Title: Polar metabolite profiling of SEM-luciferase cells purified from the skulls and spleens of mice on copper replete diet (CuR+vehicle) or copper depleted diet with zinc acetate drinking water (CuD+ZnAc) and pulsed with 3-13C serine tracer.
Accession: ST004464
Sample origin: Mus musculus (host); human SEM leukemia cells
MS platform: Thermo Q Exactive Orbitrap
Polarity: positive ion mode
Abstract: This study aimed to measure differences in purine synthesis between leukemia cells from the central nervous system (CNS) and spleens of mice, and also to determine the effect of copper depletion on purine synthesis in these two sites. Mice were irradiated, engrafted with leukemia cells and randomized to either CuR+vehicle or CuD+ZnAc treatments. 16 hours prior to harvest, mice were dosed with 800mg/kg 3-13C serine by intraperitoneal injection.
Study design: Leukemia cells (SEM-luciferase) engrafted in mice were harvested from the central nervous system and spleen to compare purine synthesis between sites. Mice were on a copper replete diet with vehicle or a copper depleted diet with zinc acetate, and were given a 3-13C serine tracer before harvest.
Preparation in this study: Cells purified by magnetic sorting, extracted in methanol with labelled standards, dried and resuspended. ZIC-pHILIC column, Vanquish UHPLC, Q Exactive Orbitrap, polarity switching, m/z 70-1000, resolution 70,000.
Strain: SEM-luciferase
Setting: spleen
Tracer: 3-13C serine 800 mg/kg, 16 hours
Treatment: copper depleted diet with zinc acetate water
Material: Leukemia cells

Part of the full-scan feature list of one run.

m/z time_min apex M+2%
110.071 7.63 5.3e6 -
258.121 7.63 4.7e6 -
442.102 7.63 2.4e6 -
98.984 7.63 1.5e6 -
132.076 7.65 2.7e8 -
104.106 7.65 1.5e7 -
441.137 7.65 1.3e7 4
184.072 7.65 1.0e7 -
102.054 7.65 8.3e6 -
124.999 7.65 6.7e6 -
74.060 7.65 4.3e6 -
102.127 7.65 4.2e6 -
125.075 7.65 3.0e6 -
118.079 7.65 2.8e6 -
270.140 7.65 1.9e6 -
258.102 7.67 2.0e9 1
114.066 7.67 2.8e6 -
336.075 7.69 7.7e6 -
389.160 7.69 6.0e6 -
133.073 7.69 2.7e6 -
258.116 7.71 1.4e7 -
515.179 7.71 1.4e7 -
118.086 7.71 1.4e7 -
258.114 7.71 9.8e6 -
316.149 7.71 4.8e6 -
257.994 7.71 3.2e6 -
432.118 7.71 1.5e6 -
90.055 7.72 4.1e7 -
262.095 7.74 3.7e6 -
666.098 7.76 2.3e6 -
612.137 7.76 2.0e6 -
487.169 7.76 1.2e6 -
90.055 7.78 5.9e7 -
280.082 7.80 1.8e7 -
284.097 7.80 3.8e6 -
296.054 7.80 1.8e6 -
186.105 7.82 2.1e6 -
167.154 7.82 1.8e6 -
104.107 7.84 7.3e7 -
90.055 7.84 6.9e7 1
94.062 7.84 1.9e6 -
230.091 7.88 2.0e7 -
355.051 7.90 8.2e6 -
74.096 7.90 7.3e6 -
104.106 7.92 1.6e8 -
118.086 7.93 1.2e7 -
126.021 7.93 9.6e6 -
139.122 7.95 8.4e6 -
444.353 7.95 1.9e6 -
356.055 7.95 1.2e6 -
370.033 7.97 3.7e6 -
83.060 7.99 1.4e6 -
348.054 8.01 5.6e7 3
136.061 8.01 3.5e6 -
128.017 8.01 3.0e6 -
84.044 8.03 9.5e6 -
215.068 8.03 1.9e6 -
169.058 8.03 1.7e6 -
104.106 8.05 2.9e8 -
105.110 8.05 1.8e7 -
108.011 8.05 2.6e6 -
458.075 8.05 1.6e6 -
131.053 8.07 1.0e7 -
126.016 8.09 1.9e6 -
664.082 8.11 2.6e7 -
90.055 8.11 1.8e7 -
501.036 8.11 1.4e7 20
148.003 8.11 8.7e6 -
626.046 8.11 6.9e6 21
398.011 8.11 5.3e6 15
523.014 8.11 4.5e6 16
108.011 8.11 3.4e6 -
773.045 8.11 3.0e6 31
789.099 8.11 2.5e6 13
552.049 8.11 2.4e6 18
751.063 8.11 2.1e6 34
520.050 8.11 1.9e6 -
104.103 8.11 1.8e6 -
914.118 8.11 1.8e6 -
449.025 8.11 1.6e6 -
126.021 8.13 3.3e8 -
251.030 8.13 4.5e7 9
376.032 8.13 9.2e6 -
167.048 8.13 6.2e6 7
147.070 8.13 2.9e6 -
127.021 8.13 2.6e6 -
273.010 8.13 2.3e6 -
582.557 8.13 2.3e6 -
518.059 8.13 1.4e6 -
378.027 8.13 1.3e6 -
123.055 8.14 7.1e6 -
368.063 8.14 3.5e6 -
128.017 8.16 1.4e7 -
143.048 8.16 2.4e6 -
126.026 8.16 2.0e6 -
147.076 8.18 4.1e8 1
148.079 8.18 2.4e7 -
131.053 8.18 1.3e7 12
127.025 8.18 7.8e6 -
102.054 8.18 3.4e6 -
128.026 8.18 1.9e6 -
130.049 8.20 2.3e8 1
101.070 8.20 4.7e6 -
148.073 8.20 3.1e6 -
127.018 8.20 1.3e6 -
171.076 8.22 8.5e6 -
147.081 8.22 2.5e6 -
84.044 8.24 1.7e7 -
147.082 8.24 2.8e6 -
144.982 8.24 1.8e6 -
130.054 8.24 1.7e6 -
130.044 8.28 1.7e6 -
147.084 8.28 1.2e6 -
194.065 8.30 2.3e6 -
104.107 8.32 2.8e8 -
473.090 8.34 5.4e6 -
249.102 8.34 1.4e6 -
360.133 8.37 2.1e6 -
147.071 8.37 1.9e6 -
104.110 8.37 1.7e6 -
333.072 8.39 1.1e8 4
177.039 8.39 1.1e7 -
361.040 8.39 4.3e6 -
177.086 8.39 3.4e6 -
365.086 8.39 2.8e6 -
217.079 8.39 2.5e6 -
141.018 8.39 2.2e6 -
378.064 8.39 1.8e6 -
104.103 8.39 1.5e6 -
263.080 8.41 1.7e6 -
537.007 8.43 1.5e6 -
158.153 8.43 1.3e6 -
199.020 8.43 1.3e6 -
88.039 8.45 3.7e6 -
104.104 8.45 1.5e6 -
133.060 8.47 4.0e7 -
134.044 8.47 9.2e6 -
116.034 8.47 2.8e6 -
87.055 8.47 2.7e6 -
383.020 8.47 2.7e6 -
191.065 8.47 1.6e6 -
102.127 8.49 4.3e6 -
346.004 8.49 1.5e6 -
326.094 8.49 1.4e6 -
393.083 8.49 1.4e6 -
375.022 8.51 3.1e6 14
416.045 8.51 2.0e6 -
104.103 8.51 1.6e6 -
160.060 8.51 1.5e6 -
293.088 8.53 3.7e7 2
148.054 8.54 5.1e6 -
148.060 8.58 9.8e8 1
149.057 8.58 3.9e6 -
440.056 8.58 1.6e6 -
130.053 8.58 1.3e6 -
136.063 8.58 1.3e6 -
507.045 8.58 1.2e6 -
84.044 8.60 3.9e7 -
102.055 8.60 3.4e7 -
355.052 8.60 3.7e6 -
491.070 8.60 2.8e6 15
131.033 8.60 1.9e6 -
154.074 8.62 5.3e6 -
337.035 8.62 2.4e6 -
317.069 8.62 2.2e6 18
118.061 8.62 1.6e6 -
478.069 8.62 1.5e6 -
130.044 8.62 1.3e6 -
148.078 8.62 1.2e6 -
315.055 8.64 3.1e7 15
462.094 8.64 1.3e7 17
148.066 8.64 5.3e6 -
126.102 8.64 1.9e6 -
148.012 8.64 1.7e6 -
76.039 8.66 5.1e6 -
149.065 8.66 1.3e6 -
315.068 8.68 1.9e7 -
530.089 8.68 1.9e6 15
331.031 8.68 1.2e6 -
206.053 8.70 8.5e6 -
498.103 8.70 4.9e6 13
184.063 8.70 1.9e6 -
387.120 8.72 1.9e6 -
184.073 8.74 3.9e8 -
367.120 8.74 1.1e7 2
106.049 8.74 1.0e7 -
124.999 8.74 2.0e6 -
185.070 8.74 1.4e6 -
216.060 8.75 3.7e7 1
399.107 8.75 2.9e6 -
238.040 8.77 5.2e6 -
198.052 8.77 3.4e6 -
431.094 8.77 1.3e6 -
88.039 8.79 5.7e6 -
262.043 8.79 3.9e6 -
184.065 8.81 2.2e6 -
100.112 8.81 1.7e6 -
162.075 8.83 1.5e7 -
144.065 8.83 4.9e6 -
184.081 8.83 2.2e6 -
